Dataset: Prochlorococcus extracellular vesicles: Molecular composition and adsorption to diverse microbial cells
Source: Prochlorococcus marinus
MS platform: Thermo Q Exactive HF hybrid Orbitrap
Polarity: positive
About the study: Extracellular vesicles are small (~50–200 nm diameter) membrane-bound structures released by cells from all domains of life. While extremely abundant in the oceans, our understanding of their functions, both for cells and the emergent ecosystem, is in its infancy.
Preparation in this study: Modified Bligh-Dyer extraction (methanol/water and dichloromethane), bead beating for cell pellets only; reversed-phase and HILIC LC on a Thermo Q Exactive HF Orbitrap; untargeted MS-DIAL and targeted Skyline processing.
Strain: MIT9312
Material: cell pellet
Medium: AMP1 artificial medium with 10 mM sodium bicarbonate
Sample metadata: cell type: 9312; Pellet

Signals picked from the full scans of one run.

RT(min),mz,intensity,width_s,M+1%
10.26,353.936,1.2e5,56,-
10.26,531.201,7.9e4,50,-
10.26,153.113,6.1e4,107,-
10.27,209.052,2.1e5,71,-
10.27,786.165,1.3e5,15,42
10.27,352.117,6.5e4,12,-
10.27,86.084,6.3e4,6,-
10.27,152.039,6.3e4,68,-
10.27,168.025,6.2e4,73,-
10.30,247.058,3.0e5,9,-
10.30,126.103,2.8e5,121,-
10.30,367.094,2.7e5,70,-
10.30,87.092,1.8e5,114,-
10.30,228.207,1.7e5,36,-
10.30,224.113,6.6e4,7,-
10.32,148.087,1.8e5,113,-
10.32,129.102,1.5e5,117,-
10.32,129.139,1.0e5,33,-
10.32,125.090,8.3e4,119,-
10.32,221.987,7.5e4,30,-
10.34,142.119,1.2e5,13,-
10.34,165.030,5.9e4,57,-
10.35,142.098,4.4e5,31,-
10.37,183.075,2.3e5,10,-
10.37,253.965,9.7e4,33,-
10.37,186.944,9.2e4,30,-
10.38,148.097,3.1e5,42,-
10.38,452.147,6.7e4,48,-
10.40,275.091,2.8e5,63,19
10.40,163.123,1.1e5,37,-
10.40,274.057,9.1e4,52,-
10.40,226.103,7.1e4,60,-
10.40,220.990,6.9e4,55,-
10.42,140.068,6.0e4,20,-
10.43,225.207,3.5e5,238,-
10.43,221.128,1.7e5,47,-
10.43,255.107,8.6e4,11,-
10.43,162.103,8.5e4,114,-
10.43,355.934,6.7e4,49,-
10.43,193.134,6.3e4,43,-
10.45,289.089,2.6e5,15,-
10.45,318.103,1.7e5,11,-
10.45,272.134,1.7e5,11,-
10.45,316.160,8.5e4,12,-
10.46,457.112,1.1e5,13,-
10.46,288.056,7.9e4,14,-
10.46,299.059,7.1e4,12,-
10.48,130.123,7.0e5,77,-
10.48,277.089,5.2e5,11,11
10.48,128.118,4.1e5,116,-
10.48,223.192,7.3e4,48,-
10.48,165.077,7.1e4,42,-
10.50,95.061,6.8e5,239,-
10.50,146.118,1.1e5,90,-
10.50,175.108,8.2e4,15,-
10.50,144.928,6.4e4,57,-
10.51,158.056,6.1e4,28,-
10.53,307.081,5.6e5,9,17
10.53,266.067,2.6e5,9,-
10.53,165.064,1.7e5,40,-
10.53,306.047,1.5e5,9,-
10.53,323.058,5.8e4,21,-
10.54,453.051,7.6e4,8,-
10.54,305.138,7.6e4,7,-
10.57,178.072,2.6e5,13,-
10.62,88.051,2.7e5,120,-
10.62,313.996,5.9e4,15,-
10.64,385.129,6.2e5,10,15
10.64,259.008,1.1e5,36,-
10.64,155.129,1.1e5,116,-
10.64,144.113,7.4e4,112,-
10.65,192.087,9.9e4,10,-
10.65,140.045,8.8e4,12,-
10.65,373.093,8.2e4,55,-
10.65,160.133,6.2e4,105,-
10.67,221.088,2.8e5,8,-
10.67,263.074,1.4e5,15,-
10.67,264.068,1.4e5,8,30
10.67,204.049,8.2e4,10,-
10.67,280.046,6.1e4,7,-
10.67,282.079,5.9e4,7,-
10.69,180.062,4.4e5,10,9
10.69,130.047,3.4e5,9,-
10.69,102.055,3.4e5,8,-
10.69,224.088,2.7e5,8,-
10.69,304.060,1.0e5,9,-
10.69,115.059,8.2e4,22,-
10.69,204.010,7.9e4,10,-
10.69,322.058,7.0e4,8,-
10.69,263.034,7.0e4,10,-
10.69,183.062,6.5e4,9,-
10.70,223.054,1.6e5,10,-
10.70,193.063,1.2e5,110,-
10.70,234.070,1.2e5,9,-
10.70,321.024,6.8e4,7,-
10.75,141.085,7.4e4,22,-
10.75,102.075,5.7e4,107,-
10.78,236.953,1.3e5,23,-
10.78,146.081,7.2e4,21,-
10.78,174.088,7.1e4,17,-
10.80,165.064,1.6e5,7,-
10.80,155.982,6.7e4,57,-
10.81,223.021,1.4e5,55,-
10.81,303.959,6.9e4,55,-
10.81,352.980,6.1e4,61,-
10.83,163.033,3.7e5,60,-
10.83,437.997,1.0e5,59,-
10.83,161.999,8.5e4,54,-
10.83,137.984,6.7e4,60,-
10.84,237.987,4.4e5,56,-
10.84,166.082,1.7e5,62,-
10.84,199.006,9.9e4,60,-
10.84,187.108,8.3e4,63,-
10.84,140.004,7.3e4,62,-
10.86,165.063,1.4e5,8,-
10.86,120.973,1.2e5,55,-
10.86,222.024,1.2e5,24,-
10.87,231.983,1.5e5,59,-
10.87,142.119,9.5e4,8,-
10.87,237.001,7.5e4,55,-
10.87,195.974,7.2e4,50,-
10.89,634.105,9.2e4,13,-
10.89,233.063,7.5e4,9,-
10.90,239.021,5.7e5,60,-
10.90,241.019,2.4e5,59,-
10.90,238.988,1.8e5,60,-
10.90,223.987,9.6e4,54,-
10.90,182.190,5.7e4,8,-
10.92,221.023,4.7e5,55,-
10.92,239.985,1.8e5,56,-
10.92,267.976,7.0e4,56,-
10.92,271.008,6.6e4,43,-
10.92,177.051,6.6e4,12,-
10.92,179.997,6.5e4,56,-
10.94,346.098,3.5e5,10,25
10.94,189.062,9.9e4,110,-
10.94,394.007,6.1e4,59,-
10.97,222.057,8.7e4,47,-
10.97,345.064,6.6e4,8,-
10.97,270.012,6.0e4,55,-
10.98,314.002,1.0e5,20,-
10.98,183.072,1.0e5,32,-
10.98,454.961,6.6e4,59,-
11.00,178.098,8.1e4,117,-
11.01,194.059,1.8e5,119,-
11.01,143.067,9.2e4,61,-
11.03,309.025,9.3e4,9,-
11.03,311.060,6.2e4,6,-
11.05,192.009,1.3e5,9,-
11.05,310.058,1.1e5,9,-
11.06,251.034,2.4e5,9,28
11.06,296.058,8.7e4,7,-
11.08,252.068,6.7e5,9,25
11.08,193.043,3.5e5,9,11
11.08,195.078,1.5e5,9,-
11.08,268.046,1.3e5,9,-
11.08,323.104,1.1e5,6,-
11.08,255.087,1.1e5,9,-
11.08,340.048,9.7e4,9,-
11.08,322.071,8.1e4,6,-
11.08,196.062,6.9e4,7,-
11.09,340.036,2.7e5,9,-
11.09,196.075,2.2e5,9,-
11.09,238.123,1.7e5,9,-
11.09,242.098,1.6e5,6,-
11.09,264.081,1.2e5,6,-
11.09,204.049,7.2e4,5,-
11.09,153.051,6.1e4,7,-
11.11,131.082,3.8e5,11,-
11.11,197.096,2.8e5,9,-
11.11,402.086,1.9e5,9,-
11.11,505.100,1.3e5,9,38
11.11,182.190,6.7e4,36,-
11.11,343.055,5.8e4,7,-
11.13,380.104,6.4e5,8,31
11.13,670.153,1.3e5,8,52
11.13,421.130,1.3e5,8,-
11.13,422.128,1.3e5,8,-
11.13,156.138,1.1e5,120,-
11.13,169.109,8.8e4,58,-
11.13,188.055,7.4e4,7,-
11.14,250.051,6.8e5,11,9
11.14,187.098,6.0e4,106,-
11.16,151.098,3.0e5,242,-
11.16,111.075,1.2e5,23,-
11.16,113.082,1.2e5,114,-
11.16,165.114,1.1e5,120,-
11.16,127.098,1.0e5,111,-
11.16,438.160,1.0e5,8,-
11.17,502.159,3.3e5,12,-
11.17,383.122,1.5e5,9,-
11.17,142.119,1.2e5,21,-
11.17,134.101,9.6e4,8,-
11.17,648.183,7.7e4,6,-
11.17,333.046,6.8e4,18,-
11.17,138.078,6.8e4,28,-
11.17,172.108,6.3e4,105,-
11.17,312.117,6.3e4,13,-
11.17,672.153,5.8e4,5,-
11.17,393.155,5.8e4,12,-
